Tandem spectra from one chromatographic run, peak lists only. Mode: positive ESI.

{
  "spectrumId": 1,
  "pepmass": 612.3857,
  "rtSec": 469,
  "peak_list": [[117.090,45],[133.085,106],[208.133,35],[210.119,72],[235.793,35],[324.180,37],[553.840,38],[582.694,48],[597.388,37],[605.389,49],[609.016,35],[610.403,56],[610.736,39],[612.388,999]]
}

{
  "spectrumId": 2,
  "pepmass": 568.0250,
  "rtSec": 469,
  "peak_list": [[89.060,56],[102.066,17],[133.084,34],[144.077,44],[146.095,18],[155.100,21],[166.088,28],[177.114,47],[188.104,32],[232.133,18],[336.259,19],[561.032,26],[566.384,23],[568.025,999]]
}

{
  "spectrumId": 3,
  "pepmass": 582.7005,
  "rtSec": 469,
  "peak_list": [[89.061,70],[117.090,44],[128.021,22],[166.091,22],[168.105,22],[185.054,20],[188.102,88],[227.129,20],[486.188,20],[525.787,20],[575.700,23],[577.150,26],[581.042,41],[582.699,999]]
}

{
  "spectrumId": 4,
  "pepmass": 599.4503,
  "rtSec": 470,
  "peak_list": [[89.062,46],[232.131,50],[257.147,26],[582.711,56],[583.030,31],[584.663,24],[596.385,49],[596.729,30],[597.373,803],[597.480,27],[597.708,804],[599.451,999]]
}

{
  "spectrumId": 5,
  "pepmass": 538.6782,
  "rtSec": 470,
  "peak_list": [[89.044,27],[89.059,32],[133.087,56],[144.074,42],[166.088,39],[177.109,71],[183.222,27],[188.104,38],[212.142,33],[221.122,36],[232.125,33],[280.150,28],[308.255,27],[538.674,999]]
}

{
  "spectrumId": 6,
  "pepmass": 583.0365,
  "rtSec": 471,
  "peak_list": [[87.047,30],[89.062,67],[133.090,27],[144.078,45],[177.109,47],[199.098,33],[210.115,60],[235.794,27],[254.144,31],[424.315,30],[575.711,34],[581.086,41],[581.380,36],[583.035,999]]
}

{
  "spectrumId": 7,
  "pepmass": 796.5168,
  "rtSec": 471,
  "peak_list": [[89.059,45],[133.086,32],[159.107,18],[177.111,32],[221.135,24],[243.148,17],[265.161,20],[535.459,14],[786.523,13],[792.552,163],[793.557,83],[794.042,116],[794.545,100],[796.517,999]]
}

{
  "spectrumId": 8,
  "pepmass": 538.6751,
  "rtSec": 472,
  "peak_list": [[89.060,21],[133.085,38],[144.076,45],[166.088,26],[188.108,24],[221.133,31],[232.128,19],[282.278,20],[287.152,18],[315.176,22],[497.370,21],[521.396,28],[536.680,27],[538.673,999]]
}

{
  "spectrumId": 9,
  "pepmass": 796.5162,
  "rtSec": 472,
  "peak_list": [[89.061,20],[133.085,37],[144.075,17],[199.123,14],[221.137,16],[455.342,15],[659.897,14],[752.988,17],[786.030,21],[792.550,148],[793.549,98],[794.040,62],[794.542,76],[796.516,999]]
}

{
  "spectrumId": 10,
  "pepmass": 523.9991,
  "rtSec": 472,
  "peak_list": [[89.058,43],[107.073,22],[133.085,105],[155.104,33],[166.089,46],[177.112,26],[210.115,59],[221.141,23],[238.163,20],[254.164,25],[263.150,25],[499.389,21],[507.278,23],[524.000,999]]
}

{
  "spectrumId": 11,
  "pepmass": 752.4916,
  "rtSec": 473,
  "peak_list": [[89.060,24],[133.087,27],[177.111,19],[199.127,18],[221.139,20],[265.166,9],[309.188,10],[741.499,10],[742.495,10],[748.525,95],[749.535,42],[750.012,99],[750.514,99],[752.490,999]]
}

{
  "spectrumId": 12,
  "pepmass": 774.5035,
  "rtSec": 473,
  "peak_list": [[87.045,9],[89.060,23],[133.083,19],[144.075,8],[161.119,17],[221.144,11],[311.290,13],[342.330,8],[648.410,8],[730.457,8],[742.504,8],[772.028,91],[772.524,79],[774.502,999]]
}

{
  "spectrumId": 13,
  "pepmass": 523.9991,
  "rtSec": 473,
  "peak_list": [[89.063,60],[102.071,25],[142.093,20],[144.074,31],[166.090,80],[177.114,46],[188.101,34],[210.114,55],[240.116,21],[333.190,32],[432.906,28],[456.880,28],[485.378,24],[523.998,999]]
}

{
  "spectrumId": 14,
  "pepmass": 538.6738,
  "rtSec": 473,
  "peak_list": [[89.059,43],[133.087,51],[144.075,30],[166.098,23],[169.196,18],[206.776,20],[210.109,26],[265.148,28],[377.205,17],[415.268,17],[510.372,17],[536.670,18],[537.015,28],[538.674,999]]
}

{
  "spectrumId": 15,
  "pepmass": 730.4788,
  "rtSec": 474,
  "peak_list": [[89.061,25],[133.086,25],[155.106,7],[177.111,26],[221.141,17],[243.152,10],[265.161,16],[287.177,9],[336.259,9],[719.490,8],[720.011,8],[727.999,107],[728.500,57],[730.476,999]]
}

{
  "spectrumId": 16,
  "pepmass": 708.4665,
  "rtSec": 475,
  "peak_list": [[89.060,31],[102.068,11],[131.075,13],[133.087,45],[177.112,41],[221.141,18],[243.150,12],[341.342,11],[697.979,12],[704.499,70],[705.499,50],[705.988,70],[706.484,64],[708.464,999]]
}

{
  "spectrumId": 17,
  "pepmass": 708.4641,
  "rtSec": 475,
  "peak_list": [[89.060,30],[133.084,19],[177.110,17],[199.127,5],[221.139,8],[243.151,11],[265.164,10],[704.500,23],[705.503,28],[705.986,74],[706.488,61],[708.463,999]]
}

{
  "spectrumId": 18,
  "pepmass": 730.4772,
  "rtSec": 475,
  "peak_list": [[89.060,20],[133.086,16],[177.111,17],[221.132,10],[265.160,6],[341.340,7],[507.272,7],[697.973,7],[719.478,19],[719.991,14],[720.498,9],[727.997,77],[728.501,57],[730.476,999]]
}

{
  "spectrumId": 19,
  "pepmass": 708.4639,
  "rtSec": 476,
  "peak_list": [[89.060,7],[133.087,30],[177.110,9],[188.104,7],[199.128,7],[221.140,9],[309.182,7],[697.479,15],[698.473,6],[704.500,17],[705.501,37],[705.982,47],[706.491,61],[708.464,999]]
}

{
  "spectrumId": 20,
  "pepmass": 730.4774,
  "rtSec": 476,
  "peak_list": [[89.056,18],[133.085,20],[155.098,9],[177.108,26],[221.140,11],[341.338,8],[604.378,10],[664.926,8],[687.469,7],[719.990,9],[720.486,7],[727.997,75],[728.498,58],[730.476,999]]
}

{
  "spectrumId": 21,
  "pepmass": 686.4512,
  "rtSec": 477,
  "peak_list": [[89.059,14],[133.085,16],[155.100,6],[177.110,25],[188.101,7],[199.126,7],[221.138,14],[243.155,10],[675.456,10],[675.959,12],[683.973,68],[684.477,46],[686.450,999]]
}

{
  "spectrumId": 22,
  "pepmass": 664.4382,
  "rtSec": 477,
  "peak_list": [[89.060,14],[133.087,21],[177.110,13],[199.127,7],[221.138,10],[243.150,7],[254.146,7],[265.167,11],[653.448,6],[660.478,10],[661.473,36],[661.965,25],[662.464,27],[664.437,999]]
}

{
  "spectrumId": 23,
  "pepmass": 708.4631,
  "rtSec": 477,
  "peak_list": [[89.060,29],[133.086,18],[177.110,23],[199.120,9],[265.164,10],[642.416,13],[664.433,12],[697.487,14],[697.980,11],[704.507,19],[705.506,23],[705.983,76],[706.494,57],[708.463,999]]
}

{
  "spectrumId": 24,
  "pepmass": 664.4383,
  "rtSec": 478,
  "peak_list": [[89.061,17],[133.087,22],[177.112,19],[199.126,12],[221.138,22],[243.148,9],[265.162,8],[653.447,11],[653.951,10],[660.471,12],[661.479,27],[661.959,55],[662.461,54],[664.437,999]]
}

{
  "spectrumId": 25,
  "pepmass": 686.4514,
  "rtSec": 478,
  "peak_list": [[89.059,15],[133.082,20],[177.115,17],[221.139,13],[243.153,10],[356.284,6],[377.208,6],[642.935,6],[675.454,15],[675.962,7],[683.972,68],[684.467,26],[686.451,999]]
}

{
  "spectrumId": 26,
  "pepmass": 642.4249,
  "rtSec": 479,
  "peak_list": [[89.061,10],[117.092,6],[133.086,23],[155.099,7],[166.090,7],[177.113,15],[199.127,12],[221.143,11],[631.433,15],[631.939,15],[632.433,7],[639.946,75],[640.448,41],[642.424,999]]
}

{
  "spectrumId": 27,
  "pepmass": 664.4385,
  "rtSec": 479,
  "peak_list": [[89.060,22],[133.085,20],[177.112,21],[188.105,6],[199.122,7],[221.138,16],[653.439,13],[653.950,12],[660.483,9],[661.475,25],[661.621,6],[661.961,33],[662.464,34],[664.437,999]]
}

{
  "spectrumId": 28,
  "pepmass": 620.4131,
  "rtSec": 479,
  "peak_list": [[89.060,27],[177.112,29],[221.138,35],[243.150,26],[245.935,34],[247.932,25],[331.955,27],[393.971,25],[477.990,38],[540.008,63],[617.454,38],[617.935,42],[618.442,26],[620.411,999]]
}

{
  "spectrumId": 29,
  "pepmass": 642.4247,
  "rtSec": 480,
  "peak_list": [[80.055,6],[89.059,16],[124.081,9],[133.086,23],[177.112,28],[210.116,6],[243.158,6],[265.165,15],[287.159,6],[309.187,6],[631.438,13],[639.948,51],[640.448,34],[642.423,999]]
}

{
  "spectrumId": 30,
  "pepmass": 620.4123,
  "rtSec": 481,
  "peak_list": [[89.060,14],[133.085,12],[177.112,17],[221.137,21],[413.980,12],[475.998,12],[477.991,17],[540.007,29],[558.017,14],[609.420,22],[609.919,15],[617.937,43],[618.436,46],[620.412,999]]
}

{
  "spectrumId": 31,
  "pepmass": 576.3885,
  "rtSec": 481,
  "peak_list": [[85.103,13],[89.060,48],[133.086,62],[177.112,72],[178.111,17],[199.122,15],[221.138,21],[239.147,12],[439.249,14],[565.899,18],[573.420,33],[573.902,20],[574.416,27],[576.386,999]]
}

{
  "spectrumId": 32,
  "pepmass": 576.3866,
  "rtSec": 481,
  "peak_list": [[89.060,21],[117.090,13],[133.085,52],[177.113,20],[178.111,8],[199.125,9],[221.139,12],[243.153,10],[265.161,11],[565.399,7],[573.430,11],[573.905,35],[574.414,31],[576.384,999]]
}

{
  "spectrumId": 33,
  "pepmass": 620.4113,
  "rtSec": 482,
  "peak_list": [[89.059,22],[245.937,22],[247.930,17],[329.960,19],[331.952,15],[393.966,19],[413.979,16],[476.000,28],[477.990,16],[540.006,43],[558.016,34],[617.933,37],[618.434,28],[620.411,999]]
}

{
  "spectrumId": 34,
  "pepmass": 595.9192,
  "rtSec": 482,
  "peak_list": [[85.104,207],[89.059,555],[133.084,678],[177.113,371],[188.107,218],[199.127,234],[232.126,199],[311.293,283],[461.259,352],[472.319,234],[569.318,249],[587.414,429],[587.905,398],[595.922,999]]
}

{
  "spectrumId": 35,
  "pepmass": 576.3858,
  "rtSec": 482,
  "peak_list": [[89.060,14],[133.087,31],[146.093,6],[155.099,8],[177.111,15],[188.103,7],[221.137,9],[380.281,6],[565.399,10],[565.889,11],[573.423,8],[573.910,25],[574.407,15],[576.385,999]]
}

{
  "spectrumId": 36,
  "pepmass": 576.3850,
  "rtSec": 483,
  "peak_list": [[85.104,7],[89.061,19],[133.085,18],[155.100,15],[177.114,15],[221.138,7],[254.139,9],[377.210,7],[565.894,8],[566.394,9],[573.417,8],[573.903,9],[574.412,9],[576.385,999]]
}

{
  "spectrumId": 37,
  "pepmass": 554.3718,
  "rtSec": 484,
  "peak_list": [[89.061,24],[133.086,24],[155.099,15],[166.092,8],[177.113,21],[199.129,14],[221.137,12],[243.155,10],[417.243,12],[543.378,20],[543.883,14],[551.896,17],[552.391,22],[554.372,999]]
}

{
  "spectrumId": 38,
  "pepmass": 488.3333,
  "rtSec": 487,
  "peak_list": [[89.062,76],[102.066,43],[117.092,18],[124.081,28],[133.083,27],[133.104,18],[155.100,16],[177.111,27],[184.891,22],[199.128,17],[235.129,20],[477.830,18],[485.351,22],[488.331,999]]
}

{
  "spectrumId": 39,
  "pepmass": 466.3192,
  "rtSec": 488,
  "peak_list": [[85.101,31],[87.042,45],[89.059,52],[90.065,33],[95.089,31],[133.087,85],[146.097,27],[155.096,45],[176.149,25],[177.108,56],[199.128,78],[219.120,33],[223.125,29],[466.317,999]]
}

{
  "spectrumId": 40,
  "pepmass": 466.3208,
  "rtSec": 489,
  "peak_list": [[124.081,33],[125.133,30],[133.085,80],[155.107,26],[177.112,73],[188.104,22],[221.139,39],[295.148,26],[329.187,24],[383.696,22],[402.213,26],[463.823,40],[464.343,31],[466.321,999]]
}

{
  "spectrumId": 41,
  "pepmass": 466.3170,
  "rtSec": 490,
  "peak_list": [[89.061,117],[133.085,66],[155.101,48],[166.088,51],[177.109,31],[219.000,31],[243.850,60],[340.208,73],[349.221,42],[417.393,40],[448.968,45],[459.247,61],[463.309,42],[466.320,999]]
}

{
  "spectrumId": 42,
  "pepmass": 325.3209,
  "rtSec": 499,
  "peak_list": [[89.060,205],[97.093,223],[135.083,170],[158.996,196],[177.091,259],[210.886,205],[235.903,268],[259.895,161],[261.836,187],[261.898,223],[280.915,357],[284.298,999],[285.305,401],[286.906,178]]
}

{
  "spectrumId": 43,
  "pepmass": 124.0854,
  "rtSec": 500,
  "peak_list": [[83.061,56],[115.959,21],[124.087,999]]
}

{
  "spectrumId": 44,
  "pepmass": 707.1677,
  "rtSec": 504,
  "peak_list": [[99.080,91],[173.079,94],[184.897,75],[199.170,62],[213.128,81],[216.966,109],[217.106,122],[223.065,88],[455.026,96],[515.356,65],[692.647,75],[694.339,65],[703.470,148],[707.170,999]]
}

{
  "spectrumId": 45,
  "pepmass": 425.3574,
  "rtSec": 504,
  "peak_list": [[135.084,98],[137.132,86],[161.098,86],[165.163,94],[187.156,101],[198.145,94],[227.178,105],[229.160,161],[288.882,90],[313.240,98],[379.830,154],[393.350,94],[411.356,101],[425.360,999]]
}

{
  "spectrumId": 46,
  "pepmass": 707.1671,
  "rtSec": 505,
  "peak_list": [[173.084,45],[224.062,43],[225.077,41],[299.082,62],[300.064,36],[356.070,39],[357.069,44],[373.098,39],[447.126,68],[449.105,53],[704.514,35],[705.338,42],[705.510,62],[707.169,999]]
}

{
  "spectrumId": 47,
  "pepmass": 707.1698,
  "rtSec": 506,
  "peak_list": [[111.121,27],[237.000,27],[281.292,34],[285.002,32],[297.084,47],[316.177,29],[356.070,43],[405.064,29],[448.120,30],[504.680,29],[693.604,30],[703.558,32],[705.470,57],[707.170,999]]
}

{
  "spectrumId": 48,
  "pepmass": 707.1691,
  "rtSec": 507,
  "peak_list": [[91.058,61],[174.025,50],[177.112,75],[198.079,69],[217.101,54],[289.005,61],[299.000,61],[357.076,73],[361.023,50],[371.104,77],[445.123,52],[539.735,63],[557.569,65],[707.171,999]]
}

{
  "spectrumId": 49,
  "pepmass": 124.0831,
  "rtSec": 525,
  "peak_list": [[81.059,22],[82.066,25],[83.048,14],[83.061,13],[124.087,999]]
}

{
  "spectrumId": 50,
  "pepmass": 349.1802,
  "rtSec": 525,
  "peak_list": [[89.054,51],[191.905,79],[197.202,70],[230.989,88],[231.058,51],[240.204,79],[246.189,67],[261.132,91],[313.190,70],[347.162,48],[349.185,999]]
}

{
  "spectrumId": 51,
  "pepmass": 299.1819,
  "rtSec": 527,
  "peak_list": [[110.101,69],[147.953,79],[155.066,86],[184.888,203],[243.849,76],[243.896,55],[253.134,137],[253.182,86],[253.890,89],[256.916,72],[283.171,89],[297.238,79],[299.184,999]]
}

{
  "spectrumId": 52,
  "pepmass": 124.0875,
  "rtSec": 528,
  "peak_list": [[83.060,35],[124.087,999]]
}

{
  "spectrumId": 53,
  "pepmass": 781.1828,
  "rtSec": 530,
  "peak_list": [[97.062,57],[133.026,59],[147.117,71],[173.076,57],[181.121,59],[278.026,73],[284.815,68],[301.072,61],[313.236,57],[357.055,98],[373.094,55],[445.110,71],[776.839,80],[781.183,999]]
}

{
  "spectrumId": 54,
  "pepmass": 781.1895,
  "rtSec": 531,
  "peak_list": [[89.059,34],[149.084,31],[179.071,35],[188.914,35],[284.817,34],[355.068,51],[357.066,58],[372.102,43],[433.074,31],[443.061,31],[445.115,42],[448.122,47],[755.348,33],[781.190,999]]
}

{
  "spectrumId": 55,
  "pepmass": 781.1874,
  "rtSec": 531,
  "peak_list": [[97.067,38],[226.041,49],[281.053,62],[281.152,68],[282.992,40],[288.002,41],[298.089,99],[361.031,48],[371.095,123],[372.100,71],[446.100,44],[503.928,51],[778.677,45],[781.189,999]]
}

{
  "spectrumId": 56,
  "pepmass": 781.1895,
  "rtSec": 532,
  "peak_list": [[188.907,87],[221.162,87],[225.066,114],[282.052,101],[286.014,107],[300.071,94],[303.027,94],[355.066,124],[360.022,87],[373.100,124],[421.279,97],[542.199,87],[778.235,111],[781.192,999]]
}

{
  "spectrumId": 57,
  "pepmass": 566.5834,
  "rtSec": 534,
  "peak_list": [[87.047,48],[167.108,61],[248.892,46],[261.152,45],[281.296,227],[282.282,738],[283.281,250],[299.306,96],[300.321,79],[309.327,122],[310.313,999],[311.312,290],[327.330,101],[328.342,46]]
}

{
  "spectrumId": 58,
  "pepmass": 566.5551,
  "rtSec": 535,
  "peak_list": [[217.121,47],[233.946,52],[281.291,123],[282.279,999],[283.287,155],[299.302,172],[309.249,69],[309.324,69],[310.141,82],[310.307,709],[311.312,275],[312.320,51],[327.341,99],[547.566,71]]
}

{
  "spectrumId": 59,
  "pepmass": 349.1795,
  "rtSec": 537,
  "peak_list": [[205.059,48],[269.072,67],[294.273,44],[301.086,36],[303.122,50],[306.294,44],[312.997,63],[347.109,38],[347.165,44],[349.185,999]]
}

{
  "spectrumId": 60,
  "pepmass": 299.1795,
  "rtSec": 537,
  "peak_list": [[133.085,579],[161.055,319],[165.065,360],[169.154,319],[177.123,379],[253.180,999],[256.261,739],[256.913,319],[271.914,340],[275.834,340]]
}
